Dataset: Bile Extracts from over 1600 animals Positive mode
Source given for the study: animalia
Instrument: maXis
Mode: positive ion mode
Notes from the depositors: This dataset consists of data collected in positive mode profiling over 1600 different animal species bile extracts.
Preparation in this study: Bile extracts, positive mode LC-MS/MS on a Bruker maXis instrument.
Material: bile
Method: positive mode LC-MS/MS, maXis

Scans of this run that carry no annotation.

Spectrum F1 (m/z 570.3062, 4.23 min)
small [below 25%] at m/z 104.1052; 145.1038; 161.1316; 187.1116; 199.1501; 207.1158; 213.1604; 215.1428; 225.1689; 236.0513; 241.1542; 250.1068; 251.1822; 257.1922; 265.1638; 267.1649; 271.2080; 273.1834; 285.1872; 363.2642; 375.2646; 381.2783; 391.2658; 393.2784; 409.2830; 425.2632; 427.2829; 491.3356; 500.2805; 516.2701; 534.2816; 536.3125.
large [above 25% of base peak] at m/z 126.0222; 184.0724; 269.1897; 518.2935.

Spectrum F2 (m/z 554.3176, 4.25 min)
small [below 25%] at m/z 104.1041; 126.0229; 145.1023; 147.1174; 171.1135; 183.1202; 185.0748; 187.1451; 197.1339; 211.1415; 213.1660; 229.1613; 236.0543; 243.1799; 250.1076; 251.1798; 269.1890; 295.1975; 365.2842; 375.2659; 377.2731; 393.2867; 395.2684; 395.2960; 411.2898; 455.2967; 473.3200; 474.3167; 500.2823; 502.2943; 518.2916; 519.2896; 520.2993; 536.2779; 536.3262.
large [above 25% of base peak] at m/z 184.0741.

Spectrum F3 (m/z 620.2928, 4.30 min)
small [below 25%] at m/z 126.0229; 145.1011; 184.0712; 204.9748; 269.9393; 287.9483; 289.9440; 290.9297; 291.9383; 309.9489; 329.9593; 331.9540; 333.9525; 351.9586; 353.9558; 373.9667; 379.2956; 393.9711; 395.9692; 413.9735; 415.9716; 455.9861; 457.9810; 475.9928; 478.9878; 504.3114; 505.3175; 541.0087; 559.0189.
large [above 25% of base peak] at m/z 477.9886; 540.0056; 558.0143.

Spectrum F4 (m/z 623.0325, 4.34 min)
small [below 25%] at m/z 125.9924; 269.9373; 287.9500; 289.9415; 290.9287; 291.9387; 311.9443; 329.9576; 331.9532; 333.9516; 351.9605; 353.9531; 373.9681; 393.9697; 413.9771; 415.9708; 416.9615; 455.9877; 457.9834; 475.9926; 478.9795; 541.0066; 559.0236.
large [above 25% of base peak] at m/z 477.9880; 540.0061; 558.0173; 623.0321.

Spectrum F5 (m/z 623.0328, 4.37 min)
small [below 25%] at m/z 125.9914; 184.0761; 204.9756; 245.9379; 269.9361; 287.9486; 289.9391; 290.9326; 291.9379; 309.9561; 329.9577; 331.9531; 333.9523; 349.9631; 351.9622; 352.9434; 353.9571; 371.9694; 373.9612; 391.9730; 393.9709; 395.9643; 413.9786; 415.9709; 416.9585; 455.9883; 457.9730; 478.9962; 494.0070; 541.0057; 559.0201.
large [above 25% of base peak] at m/z 475.9931; 477.9894; 540.0062; 558.0169; 623.0312.

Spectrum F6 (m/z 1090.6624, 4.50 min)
small [below 25%] at m/z 184.0708; 457.3268; 473.2922; 476.3392; 479.2770; 502.2940; 503.3051; 506.2562; 506.3001; 507.3091; 518.2540; 519.2976; 521.2719; 521.3187; 522.2194; 523.2648; 525.2941; 536.2956; 538.3164; 540.3372; 552.3104; 554.3124; 555.3138; 556.3338; 557.2776; 560.2999; 574.3458; 578.3062; 596.2874; 596.3354.
large [above 25% of base peak] at m/z 504.3074; 505.3128; 520.3099; 522.3214; 523.3369; 524.2985.

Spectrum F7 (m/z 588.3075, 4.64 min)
small [below 25%] at m/z 104.1065; 126.0202; 184.0202; 185.0782; 213.1619; 520.3076; 521.3077; 534.3057; 570.2881; 588.3095.
large [above 25% of base peak] at m/z 184.0744.

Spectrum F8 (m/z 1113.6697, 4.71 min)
small [below 25%] at m/z 379.2984; 502.2982; 506.3148; 520.3087; 521.3127; 523.3276; 524.3273; 538.3181; 541.3378; 556.3300; 558.3445; 559.3460.
large [above 25% of base peak] at m/z 504.3134; 505.3169; 522.3229; 540.3342.

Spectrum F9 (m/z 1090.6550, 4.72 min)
small [below 25%] at m/z 379.2974; 502.2939; 506.3148; 520.3085; 521.3081; 523.3259; 524.3305; 541.3416; 558.3448; 559.3521.
large [above 25% of base peak] at m/z 504.3133; 505.3154; 522.3256; 540.3351.

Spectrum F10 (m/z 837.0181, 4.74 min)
small [below 25%] at m/z 379.2980; 506.3155; 523.3267; 524.3260; 540.3341; 541.3381; 558.3441.
large [above 25% of base peak] at m/z 504.3129; 505.3169; 522.3230.

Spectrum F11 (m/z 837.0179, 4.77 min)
small [below 25%] at m/z 379.2975; 506.3152; 523.3264; 524.3252; 540.3344; 541.3375; 558.3447.
large [above 25% of base peak] at m/z 504.3129; 505.3163; 522.3237.

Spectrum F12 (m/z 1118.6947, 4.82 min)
small [below 25%] at m/z 379.2992; 506.3151; 524.3256; 541.3383; 542.3353; 558.3442; 559.3469.
large [above 25% of base peak] at m/z 504.3130; 505.3161; 522.3234; 523.3263; 540.3336.

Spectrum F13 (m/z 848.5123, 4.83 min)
small [below 25%] at m/z 379.2984; 506.3168; 523.3278; 524.3232; 526.2912; 540.3307; 541.3398; 544.3075; 545.3126; 558.3448; 562.3198; 563.3212; 582.3240.
large [above 25% of base peak] at m/z 504.3149; 505.3171; 522.3242; 580.3261; 581.3320.

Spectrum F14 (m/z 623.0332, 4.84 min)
small [below 25%] at m/z 125.9915; 204.9743; 269.9385; 287.9486; 289.9456; 290.9326; 291.9401; 311.9484; 329.9609; 331.9531; 333.9471; 351.9616; 352.9420; 353.9548; 373.9647; 391.9789; 393.9713; 395.9672; 413.9798; 415.9732; 455.9898; 457.9797; 478.9893; 541.0134; 559.0193.
large [above 25% of base peak] at m/z 475.9931; 477.9904; 540.0056; 558.0178; 623.0327.

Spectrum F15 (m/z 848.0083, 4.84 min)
small [below 25%] at m/z 379.2969; 506.3147; 507.3153; 523.3279; 524.3260; 526.2944; 540.3359; 541.3337; 544.3034; 558.3456; 563.3151; 582.3254.
large [above 25% of base peak] at m/z 504.3136; 505.3183; 522.3226; 562.3173; 580.3267; 581.3317.

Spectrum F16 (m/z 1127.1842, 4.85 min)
small [below 25%] at m/z 505.3141; 506.3152; 524.3246; 525.3273; 541.3350; 542.3378; 559.3447; 560.3452; 562.3095; 575.3697; 578.3130; 582.3301; 1115.6919; 1116.6860; 1117.6880.
large [above 25% of base peak] at m/z 504.3119; 522.3253; 523.3273; 540.3349; 558.3454; 580.3279; 581.3324.

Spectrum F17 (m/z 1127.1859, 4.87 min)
small [below 25%] at m/z 505.3184; 506.3148; 524.3295; 541.3342; 542.3406; 559.3483; 562.3211; 582.3291; 1115.6918; 1116.6772.
large [above 25% of base peak] at m/z 504.3151; 522.3223; 523.3275; 540.3350; 558.3453; 580.3285; 581.3339.

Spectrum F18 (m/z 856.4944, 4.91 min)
small [below 25%] at m/z 241.1898; 250.1118; 379.2982; 504.2124; 506.3109; 507.2964; 523.3290; 524.3271; 540.3367; 541.3070; 542.2579; 544.3014; 558.3364; 562.3214; 563.3170; 578.2587; 578.2911; 581.3331; 582.3269; 596.2956; 597.2920; 602.3169.
large [above 25% of base peak] at m/z 504.3117; 505.3172; 522.3240; 580.3240.

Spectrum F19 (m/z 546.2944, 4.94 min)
small [below 25%] at m/z 104.1071; 125.0000; 546.2928.
large [above 25% of base peak] at m/z 184.0742.

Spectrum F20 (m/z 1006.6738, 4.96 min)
small [below 25%] at m/z 184.0707; 379.2949; 502.2969; 506.3078; 520.3047; 521.3115; 523.3254; 524.3288; 538.3511; 540.3381; 541.3361; 558.3491.
large [above 25% of base peak] at m/z 504.3100; 505.3148; 522.3229.

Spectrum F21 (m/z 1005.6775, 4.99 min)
small [below 25%] at m/z 104.1050; 126.0193; 183.1178; 184.0754; 250.1090; 379.2966; 397.3082; 411.2854; 413.3063; 429.3005; 430.3248; 431.3192; 446.3254; 447.3091; 448.3333; 449.3335; 450.3544; 502.3003; 503.3042; 505.3103; 506.3244; 520.2157; 520.3036; 521.3177; 524.3324; 538.3372; 539.3215; 539.3569; 540.3370; 541.3331; 542.3378; 560.3017; 562.3204.
large [above 25% of base peak] at m/z 504.3152; 522.3235; 523.3300.

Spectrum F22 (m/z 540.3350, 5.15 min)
small [below 25%] at m/z 104.1067; 125.0023; 126.0222; 145.1010; 147.1167; 159.1172; 161.1332; 175.1518; 185.0784; 185.1316; 186.0788; 199.1487; 213.1646; 227.1798; 241.1955; 250.1072; 253.1958; 258.1091; 379.2982; 397.3106; 398.3151; 504.3098; 505.3182; 520.3386; 521.3348; 522.3323.
large [above 25% of base peak] at m/z 184.0736.

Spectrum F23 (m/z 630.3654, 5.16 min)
small [below 25%] at m/z 104.1099; 126.0226; 133.0990; 135.1159; 145.1036; 146.1102; 159.1134; 161.1358; 171.1184; 184.0771; 187.1504; 199.1470; 201.1674; 213.1639; 222.0827; 227.1777; 241.1938; 250.1112; 251.1757; 253.1959; 255.2095; 269.2021; 348.1859; 351.2977; 380.2996; 381.3097; 410.2329; 506.2450; 506.3089; 559.2059; 559.2577; 560.2488; 578.2808.
large [above 25% of base peak] at m/z 379.2967; 504.3105; 505.3185.

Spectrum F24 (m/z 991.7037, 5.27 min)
small [below 25%] at m/z 396.3246; 397.3260; 414.3349; 504.3129; 508.3310; 524.3374.
large [above 25% of base peak] at m/z 506.3282; 507.3316.

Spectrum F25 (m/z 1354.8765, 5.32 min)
small [below 25%] at m/z 508.3271; 524.2156; 525.3409; 526.3426; 540.3345; 543.3547; 544.3625; 564.3248; 565.3289; 1083.7057; 1084.7025; 1085.6978.
large [above 25% of base peak] at m/z 506.3291; 507.3317; 524.3395; 542.3491.

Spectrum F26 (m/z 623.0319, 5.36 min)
small [below 25%] at m/z 125.9922; 245.9379; 248.9788; 269.9376; 274.9338; 287.9488; 289.9438; 290.9271; 291.9385; 309.9545; 311.9475; 331.9534; 333.9514; 351.9611; 352.9425; 353.9587; 373.9634; 395.9639; 413.9788; 415.9732; 455.9883; 457.9832; 478.9902; 541.0076; 559.0202.
large [above 25% of base peak] at m/z 393.9698; 475.9936; 477.9892; 540.0063; 558.0184; 623.0323.

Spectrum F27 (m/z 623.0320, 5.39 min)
small [below 25%] at m/z 125.9916; 204.9755; 269.9369; 289.9424; 290.9338; 291.9424; 329.9596; 331.9534; 351.9579; 353.9541; 373.9639; 391.9792; 393.9688; 395.9641; 411.9821; 413.9785; 415.9743; 455.9870; 457.9839; 475.9958; 478.9869; 541.0053; 559.0138.
large [above 25% of base peak] at m/z 477.9883; 540.0058; 558.0157; 623.0316.

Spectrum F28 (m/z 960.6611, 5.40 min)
small [below 25%] at m/z 184.0741; 201.1652; 381.3008; 468.2807; 504.3127; 506.2193; 508.3301; 512.3347; 524.3333.
large [above 25% of base peak] at m/z 506.3294; 507.3260.

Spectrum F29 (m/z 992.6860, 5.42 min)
small [below 25%] at m/z 504.3141; 508.3287; 524.3386.
large [above 25% of base peak] at m/z 506.3279; 507.3314.

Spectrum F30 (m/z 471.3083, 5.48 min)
small [below 25%] at m/z 104.0768; 104.1046; 105.0640; 125.0036; 143.0960; 146.0898; 173.1279; 185.0763; 197.1169; 211.1515; 221.1321; 255.2077; 289.1431; 395.2975; 396.2702; 398.2786; 426.2503; 468.3020; 469.1693.
large [above 25% of base peak] at m/z 184.0738; 469.2903; 471.3066.

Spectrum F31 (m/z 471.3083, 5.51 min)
small [below 25%] at m/z 104.1080; 109.1047; 125.0006; 145.1001; 185.0758; 185.1361; 217.1678; 397.3088; 413.3018; 469.1544; 469.1983.
large [above 25% of base peak] at m/z 184.0744; 469.2930; 471.3060.

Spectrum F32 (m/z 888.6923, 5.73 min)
small [below 25%] at m/z 109.1012; 127.1134; 147.1174; 245.1933; 255.2142; 271.2032; 349.2799; 363.3006; 364.3091; 368.2978; 382.3176; 383.2948; 384.3012; 386.3115; 400.3248; 403.3060; 417.3307; 418.3414; 419.3445; 436.3341; 438.3583; 439.2617; 441.2935; 442.3042; 443.3080; 468.3653; 469.3649; 473.3228.
large [above 25% of base peak] at m/z 367.2990; 381.3126; 385.3089; 397.3080; 398.3145; 399.3225; 415.3177; 416.3245.

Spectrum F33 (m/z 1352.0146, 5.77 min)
small [below 25%] at m/z 397.3084; 398.3123; 417.3258; 433.3300; 883.6667; 884.6722; 901.6758; 902.6806.
large [above 25% of base peak] at m/z 415.3189; 416.3228.

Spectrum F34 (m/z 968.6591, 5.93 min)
small [below 25%] at m/z 104.1076; 460.2494; 496.3357; 520.3247; 522.3564.
large [above 25% of base peak] at m/z 184.0737; 459.2472; 518.3201; 519.3243.

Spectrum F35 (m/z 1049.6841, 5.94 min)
small [below 25%] at m/z 104.1078; 185.0768; 459.2498; 460.2524; 478.3284; 485.2635; 497.3418; 498.3437; 518.3160; 522.3418; 544.3381; 598.3083.
large [above 25% of base peak] at m/z 184.0742; 496.3393.

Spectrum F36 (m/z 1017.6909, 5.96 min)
small [below 25%] at m/z 104.1076; 185.0781; 497.3427; 498.3458; 518.3187; 523.3590; 1017.6910.
large [above 25% of base peak] at m/z 184.0738; 496.3384; 522.3543.

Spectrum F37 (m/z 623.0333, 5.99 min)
small [below 25%] at m/z 104.1106; 125.9896; 184.0725; 267.9424; 269.9428; 271.9346; 287.9454; 289.9322; 290.9188; 291.9429; 311.0012; 323.2065; 329.9540; 331.9561; 351.9612; 353.9581; 373.9629; 391.9540; 393.9709; 396.9512; 411.9794; 413.9729; 414.9627; 415.9762; 457.9789; 475.9883; 479.0055; 539.9265; 541.0029; 542.0160; 559.0170.
large [above 25% of base peak] at m/z 455.9893; 477.9858; 540.0067; 558.0150; 623.0357.

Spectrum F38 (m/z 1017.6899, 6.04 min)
small [below 25%] at m/z 478.3295; 498.3451; 504.3454; 524.3600; 544.3398; 1017.6854.
large [above 25% of base peak] at m/z 104.1078; 184.0736; 496.3380; 497.3404; 522.3544; 523.3566.

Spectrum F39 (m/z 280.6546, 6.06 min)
small [below 25%] at m/z 104.1068; 109.1035; 112.9922; 119.0857; 121.0902; 124.9984; 131.0020; 135.1215; 136.9265; 147.1177; 149.0129; 151.0034; 162.9530; 163.0177; 164.0217; 167.0209; 172.0315; 172.9547; 180.9540; 181.0267; 183.0174; 184.0155; 185.0800; 190.9603; 198.9685; 216.9792; 224.1101; 228.9760; 240.0967; 244.0247; 246.9896; 254.9937; 258.0446; 273.0102.
large [above 25% of base peak] at m/z 184.0732.

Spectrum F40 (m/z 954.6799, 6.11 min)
small [below 25%] at m/z 104.1079; 504.3392; 518.3209; 524.3652.
large [above 25% of base peak] at m/z 184.0734; 522.3536; 523.3569.
